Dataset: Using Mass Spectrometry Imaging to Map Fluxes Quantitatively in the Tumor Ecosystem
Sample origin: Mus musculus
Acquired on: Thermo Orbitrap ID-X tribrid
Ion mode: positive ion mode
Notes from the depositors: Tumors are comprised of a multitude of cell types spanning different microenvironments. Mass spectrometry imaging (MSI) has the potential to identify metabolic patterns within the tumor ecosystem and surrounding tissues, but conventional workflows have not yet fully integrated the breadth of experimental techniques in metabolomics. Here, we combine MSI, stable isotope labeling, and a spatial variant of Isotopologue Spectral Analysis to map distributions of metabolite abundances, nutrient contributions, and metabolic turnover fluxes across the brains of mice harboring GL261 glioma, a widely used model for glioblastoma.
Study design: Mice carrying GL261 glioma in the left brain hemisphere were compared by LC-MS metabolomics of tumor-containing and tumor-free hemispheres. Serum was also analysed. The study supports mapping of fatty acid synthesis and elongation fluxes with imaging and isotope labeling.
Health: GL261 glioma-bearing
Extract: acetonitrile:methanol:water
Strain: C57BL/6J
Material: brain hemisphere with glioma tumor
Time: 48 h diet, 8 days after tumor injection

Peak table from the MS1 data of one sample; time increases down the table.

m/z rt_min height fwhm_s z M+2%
239.139 5.51 3.5e4 50 - -
105.045 5.51 2.9e4 11 - -
322.107 5.51 2.5e4 9 - -
112.051 5.51 2.5e4 13 - -
120.065 5.51 1.5e4 5 - -
123.964 5.54 6.0e4 13 - -
118.086 5.54 4.8e4 7 - -
123.055 5.54 2.8e4 7 - -
199.021 5.54 2.4e4 7 - -
149.027 5.54 2.3e4 7 - -
261.058 5.54 2.2e4 17 - -
368.082 5.54 1.6e4 9 - -
458.950 5.54 1.6e4 13 - -
105.954 5.54 1.5e4 5 - -
237.911 5.54 1.5e4 13 - -
90.091 5.54 1.4e4 15 - -
130.050 5.54 1.3e4 32 - -
102.055 5.54 1.1e4 11 - -
354.976 5.54 1.1e4 9 - -
212.897 5.54 1.0e4 7 - -
106.052 5.54 9.9e3 5 - -
146.081 5.54 9.6e3 13 - -
260.074 5.54 8.2e3 11 - -
734.570 5.54 7.9e3 5 - -
226.180 5.54 7.3e3 28 - -
296.043 5.54 6.2e3 9 - -
152.071 5.54 5.9e3 13 - -
131.117 5.54 5.6e3 7 - -
95.013 5.54 5.6e3 9 - -
152.082 5.54 3.6e3 19 - -
127.073 5.57 4.6e4 17 - -
136.062 5.57 4.5e4 7 - -
152.057 5.57 2.7e4 5 - -
340.980 5.57 2.3e4 11 - -
361.057 5.57 2.1e4 9 - -
70.065 5.57 1.3e4 13 - -
93.044 5.57 8.1e3 13 - -
250.941 5.57 6.3e3 13 - -
376.017 5.60 3.0e4 11 - -
177.039 5.60 2.7e4 5 - -
389.086 5.60 2.7e4 7 - -
375.054 5.60 2.2e4 11 - -
205.065 5.60 2.2e4 7 - -
383.039 5.60 2.1e4 9 - -
219.995 5.60 1.5e4 9 - -
145.133 5.60 1.4e4 9 - -
276.999 5.60 1.3e4 9 - -
373.038 5.60 1.2e4 9 - -
453.994 5.60 9.5e3 11 - -
379.976 5.60 9.3e3 9 - -
192.050 5.60 9.1e3 7 - -
130.086 5.60 9.1e3 26 - -
176.092 5.60 8.9e3 9 - -
106.052 5.60 8.1e3 15 - -
83.060 5.60 7.9e3 7 - -
291.069 5.60 7.3e3 9 - -
761.589 5.60 7.0e3 9 - -
298.040 5.60 7.0e3 11 - -
214.099 5.60 6.2e3 17 - -
154.086 5.60 5.1e3 25 - -
166.086 5.60 5.0e3 17 - -
230.121 5.60 4.9e3 23 - -
133.060 5.60 4.9e3 11 - -
84.081 5.60 4.4e3 11 - -
191.111 5.60 4.0e3 9 - -
143.082 5.60 3.5e3 15 - -
191.091 5.60 3.5e3 23 - -
234.077 5.63 5.9e4 26 1 6
380.972 5.63 4.2e4 16 - -
387.019 5.63 3.7e4 9 - -
277.089 5.63 2.8e4 11 1 -
100.076 5.63 1.8e4 11 - -
130.159 5.63 1.8e4 11 - -
189.087 5.63 1.8e4 11 - -
371.113 5.63 1.4e4 9 - -
309.042 5.63 1.4e4 11 - -
386.023 5.63 1.3e4 9 - -
156.102 5.63 1.1e4 11 - -
231.097 5.63 1.0e4 18 - -
464.997 5.63 9.3e3 7 - -
302.995 5.63 8.7e3 11 - -
250.051 5.63 8.5e3 21 - -
261.121 5.63 8.2e3 24 - -
358.990 5.63 7.8e3 7 - -
396.027 5.63 7.7e3 13 - -
217.154 5.63 7.4e3 9 - -
280.103 5.63 6.9e3 7 - -
357.213 5.63 6.4e3 15 - -
573.067 5.63 6.3e3 9 - -
166.107 5.63 6.1e3 13 - -
241.155 5.63 6.0e3 23 - -
382.064 5.63 5.9e3 9 - -
329.016 5.63 5.9e3 7 - -
305.303 5.63 5.9e3 7 - -
194.117 5.63 5.4e3 23 - -
364.117 5.63 4.8e3 21 - -
122.027 5.63 4.4e3 9 - -
236.977 5.63 4.0e3 11 - -
172.097 5.63 3.6e3 13 - -
128.082 5.63 3.6e3 21 - -
342.165 5.63 3.5e3 9 - -
149.060 5.63 3.5e3 15 - -
108.068 5.63 3.2e3 13 - -
169.086 5.63 2.5e3 21 - -
105.045 5.66 3.5e4 28 - -
104.037 5.66 3.1e4 47 - -
246.145 5.66 2.4e4 11 - -
175.106 5.66 1.1e4 15 - -
148.097 5.66 1.1e4 9 - -
80.045 5.66 6.3e3 15 - -
117.065 5.66 5.5e3 11 - -
133.063 5.66 5.1e3 21 - -
206.154 5.66 4.1e3 23 - -
214.995 5.66 3.9e3 9 - -
124.086 5.66 3.3e3 21 - -
333.334 5.66 2.5e3 19 - -
123.055 5.69 3.5e4 28 - -
132.064 5.69 1.8e4 10 - -
221.003 5.69 1.7e4 17 - -
233.063 5.69 1.1e4 15 - -
112.076 5.69 1.1e4 17 - -
220.082 5.69 9.9e3 13 - -
284.080 5.69 9.5e3 11 - -
86.096 5.69 6.7e3 15 - -
103.075 5.69 5.9e3 9 - -
212.088 5.69 5.8e3 15 - -
405.144 5.69 5.1e3 17 - -
180.065 5.69 5.0e3 8 - -
210.133 5.69 3.6e3 21 - -
215.103 5.69 3.6e3 10 - -
283.042 5.69 3.4e3 8 - -
183.101 5.69 2.4e3 15 - -
138.066 5.69 2.3e3 17 - -
157.170 5.69 2.3e3 10 - -
312.117 5.72 1.7e4 10 - -
158.154 5.72 1.3e4 17 - -
114.091 5.72 1.3e4 34 - -
176.128 5.72 1.3e4 8 - -
106.053 5.72 9.7e3 21 - -
287.067 5.72 7.4e3 8 - -
88.076 5.72 6.7e3 11 - -
666.586 5.72 5.3e3 19 - -
151.061 5.72 4.9e3 28 - -
139.050 5.72 4.7e3 23 - -
365.174 5.72 4.3e3 10 - -
82.048 5.72 4.3e3 21 - -
134.045 5.72 4.2e3 17 - -
122.081 5.72 4.1e3 15 - -
269.107 5.72 4.0e3 14 - -
451.927 5.72 3.8e3 12 - -
276.930 5.72 3.7e3 15 - -
423.183 5.72 3.2e3 13 - -
97.028 5.72 2.5e3 15 - -
117.032 5.72 2.3e3 13 - -
213.123 5.72 2.2e3 15 - -
574.095 5.76 5.7e4 12 1 -
117.066 5.76 1.9e4 10 - -
259.045 5.76 1.7e4 12 1 -
286.140 5.76 1.3e4 15 - -
176.971 5.76 1.2e4 15 - -
121.086 5.76 1.2e4 19 - -
103.131 5.76 9.0e3 11 - -
469.938 5.76 8.8e3 15 1 -
596.077 5.76 8.5e3 10 - -
474.894 5.76 7.3e3 12 - -
189.123 5.76 7.2e3 14 - -
198.076 5.76 4.9e3 15 - -
198.123 5.76 4.7e3 15 - -
391.961 5.76 4.2e3 12 - -
547.916 5.76 3.7e3 12 - -
359.156 5.76 3.7e3 10 - -
396.916 5.76 3.4e3 12 - -
105.070 5.76 3.1e3 15 - -
299.110 5.76 3.0e3 13 - -
138.055 5.76 2.9e3 12 - -
159.113 5.76 2.9e3 15 - -
93.034 5.76 2.4e3 10 - -
309.094 5.76 2.3e3 15 - -
229.118 5.79 4.1e4 32 - -
136.062 5.79 3.2e4 12 - -
176.128 5.79 3.0e4 8 - -
190.107 5.79 2.7e4 21 - -
93.040 5.79 1.9e4 26 - -
202.180 5.79 1.8e4 35 - -
213.073 5.79 1.5e4 17 - -
90.091 5.79 1.5e4 21 - -
145.134 5.79 1.3e4 15 - -
203.139 5.79 1.2e4 17 - -
132.102 5.79 1.1e4 17 - -
247.129 5.79 9.5e3 14 - -
126.066 5.79 8.6e3 12 - -
389.104 5.79 7.4e3 12 - -
83.060 5.79 7.3e3 17 - -
89.060 5.79 7.0e3 23 - -
103.075 5.79 6.5e3 10 - -
213.037 5.79 5.2e3 13 - -
110.071 5.79 4.6e3 21 - -
115.086 5.79 4.4e3 21 - -
96.044 5.79 3.9e3 25 - -
160.097 5.79 3.8e3 19 - -
